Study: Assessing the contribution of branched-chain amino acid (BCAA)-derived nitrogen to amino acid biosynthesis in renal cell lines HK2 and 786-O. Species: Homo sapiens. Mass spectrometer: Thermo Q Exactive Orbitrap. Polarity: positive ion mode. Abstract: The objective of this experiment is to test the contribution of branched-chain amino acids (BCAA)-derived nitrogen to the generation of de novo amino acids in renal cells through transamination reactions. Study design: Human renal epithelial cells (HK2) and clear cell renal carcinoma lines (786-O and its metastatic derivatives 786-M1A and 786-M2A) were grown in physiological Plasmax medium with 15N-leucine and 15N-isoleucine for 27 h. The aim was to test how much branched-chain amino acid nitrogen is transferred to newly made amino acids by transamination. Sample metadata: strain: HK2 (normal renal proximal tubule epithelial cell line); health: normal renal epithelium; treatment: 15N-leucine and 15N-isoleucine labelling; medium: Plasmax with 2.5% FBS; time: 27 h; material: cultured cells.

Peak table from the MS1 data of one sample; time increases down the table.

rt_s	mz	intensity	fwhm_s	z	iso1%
958	706.365	1.2e5	9	-	-
958	87.044	1.0e5	195	-	-
958	154.086	9.8e4	189	-	-
959	174.112	9.3e4	190	-	-
959	707.077	8.6e4	42	-	-
962	180.044	8.8e5	193	-	-
962	254.993	1.4e5	196	-	-
963	98.984	9.2e5	80	-	-
963	157.028	2.3e5	193	-	-
963	85.051	1.4e5	193	-	-
963	207.158	1.1e5	199	-	-
963	621.315	9.7e4	38	2	117
965	174.991	2.8e5	214	-	-
965	220.181	2.3e5	199	-	-
965	198.112	1.1e5	171	-	-
966	618.444	1.5e5	13	-	-
966	326.850	9.0e4	143	-	-
967	344.033	4.0e5	207	-	-
967	262.143	1.5e5	197	-	-
968	123.040	8.4e5	200	-	-
968	164.066	7.8e5	204	-	-
968	137.154	2.5e5	4	-	-
968	141.050	2.1e5	193	-	-
968	177.111	8.6e4	198	-	-
970	166.064	1.5e5	190	-	-
970	105.953	1.4e5	198	-	-
970	215.093	1.1e5	193	-	-
970	706.649	1.1e5	14	-	-
971	233.149	9.0e4	186	-	-
972	320.242	2.5e5	200	-	-
974	711.072	1.2e5	21	-	-
976	107.070	1.6e5	200	-	-
976	205.085	8.7e4	190	-	-
977	98.984	8.4e5	13	-	-
977	136.021	6.7e5	352	-	-
977	147.168	3.9e5	198	-	-
977	137.154	2.0e5	9	-	-
979	203.222	2.1e5	195	-	-
979	618.320	2.1e5	21	-	-
979	153.090	9.1e4	193	-	-
984	212.985	8.7e4	150	-	-
988	140.021	1.6e5	199	-	-
990	621.566	9.9e4	17	2	83
992	706.934	9.0e4	29	-	-
993	109.101	1.3e5	210	-	-
993	119.039	1.1e5	101	-	-
993	215.023	9.9e4	207	-	-
994	374.061	1.6e5	72	-	-
994	127.111	1.1e5	191	-	-
995	172.132	1.3e5	187	-	-
995	254.172	9.6e4	202	-	-
997	98.984	8.9e5	22	-	-
998	372.064	1.7e5	69	-	-
998	711.073	1.0e5	23	-	-
998	622.188	9.4e4	9	-	-
998	706.792	8.9e4	31	-	-
1001	709.788	1.3e5	31	-	-
1001	707.077	1.1e5	30	-	-
1001	619.194	1.1e5	12	-	-
1002	332.278	1.9e5	67	-	-
1002	159.065	1.3e5	195	-	-
1003	181.028	9.8e4	202	-	-
1003	618.195	9.1e4	36	-	-
1005	234.133	2.4e5	212	-	-
1005	147.162	2.2e5	201	-	-
1005	141.090	1.6e5	150	-	-
1006	212.086	1.4e5	51	-	-
1006	289.226	9.0e4	184	-	-
1007	165.067	1.2e5	186	-	-
1008	112.120	2.5e5	203	-	-
1008	621.316	1.2e5	31	2	60
1008	617.946	1.1e5	30	-	-
1008	223.049	9.5e4	150	-	-
1008	327.027	8.9e4	84	-	-
1008	304.265	8.8e4	122	-	-
1010	618.320	1.4e5	14	-	-
1010	618.569	1.2e5	26	-	-
1014	252.048	1.2e5	79	-	-
1014	151.111	1.1e5	195	-	-
1015	710.930	1.0e5	27	-	-
1016	98.984	8.2e5	18	-	-
1016	617.820	1.3e5	9	-	-
1016	137.079	9.4e4	142	-	-
1018	140.997	1.6e5	133	-	-
1018	707.220	1.2e5	20	-	-
1018	111.044	9.5e4	193	-	-
1019	215.163	1.3e5	201	-	-
1019	202.068	1.2e5	171	-	-
1021	237.169	9.5e4	198	-	-
1023	98.984	8.8e5	6	-	-
1023	149.023	8.0e5	459	-	-
1023	232.039	1.9e5	76	-	-
1023	212.062	9.9e4	125	-	-
1024	217.106	6.7e5	402	-	-
1024	182.023	4.3e5	173	-	-
1024	332.998	4.2e5	398	-	-
1024	177.054	3.2e5	200	-	-
1024	212.084	1.9e5	58	-	-
1024	188.127	1.3e5	189	-	-
1024	124.041	1.2e5	182	-	-
